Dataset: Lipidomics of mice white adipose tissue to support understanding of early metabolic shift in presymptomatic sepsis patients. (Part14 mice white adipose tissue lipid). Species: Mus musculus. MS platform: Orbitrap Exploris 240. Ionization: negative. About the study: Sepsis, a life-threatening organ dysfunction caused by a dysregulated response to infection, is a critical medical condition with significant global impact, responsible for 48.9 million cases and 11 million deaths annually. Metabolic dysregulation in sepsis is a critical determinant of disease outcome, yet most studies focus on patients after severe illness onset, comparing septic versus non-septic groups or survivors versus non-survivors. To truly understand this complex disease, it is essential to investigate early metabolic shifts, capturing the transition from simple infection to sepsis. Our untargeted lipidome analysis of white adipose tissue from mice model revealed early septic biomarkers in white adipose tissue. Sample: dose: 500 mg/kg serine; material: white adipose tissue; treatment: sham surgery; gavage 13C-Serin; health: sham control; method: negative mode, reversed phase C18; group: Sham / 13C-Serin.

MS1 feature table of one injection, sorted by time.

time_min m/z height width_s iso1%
4.50 564.344 5.8e5 5 41
4.57 789.144 1.0e6 5 63
4.57 519.103 9.3e5 7 48
4.59 669.120 7.3e5 7 -
4.61 744.047 8.5e5 8 64
4.61 734.018 5.3e5 9 56
4.61 754.076 3.5e5 7 -
4.61 795.146 2.8e5 7 66
4.61 671.121 2.7e5 5 31
4.62 848.058 2.0e6 7 72
4.62 206.973 1.5e6 17 5
4.62 219.845 5.8e5 14 -
4.62 725.121 5.4e5 9 55
4.62 207.837 4.6e5 14 -
4.62 886.025 2.7e5 6 -
4.62 884.034 2.3e5 6 77
4.63 858.087 1.5e6 6 71
4.63 829.134 9.0e5 7 67
4.63 580.070 3.4e5 8 -
4.63 215.868 3.0e5 14 -
4.63 217.866 2.1e5 12 -
4.64 221.842 3.8e5 13 -
4.64 256.955 3.0e5 14 -
4.66 205.840 4.2e5 14 -
4.69 706.023 4.3e5 2 43
4.69 704.026 3.9e5 2 63
4.69 714.054 3.5e5 2 60
4.69 696.131 3.0e5 3 60
4.69 910.005 2.3e5 3 74
4.71 746.139 3.2e5 2 -
4.72 877.158 1.4e6 12 -
4.72 791.143 7.4e5 3 -
4.72 907.059 4.0e5 4 -
4.73 671.097 8.4e5 5 -
4.74 821.186 2.0e6 8 71
4.74 828.196 1.6e6 5 -
4.74 784.188 1.0e6 6 80
4.74 922.027 9.6e5 8 54
4.74 581.140 8.9e5 5 -
4.74 299.044 8.6e5 5 -
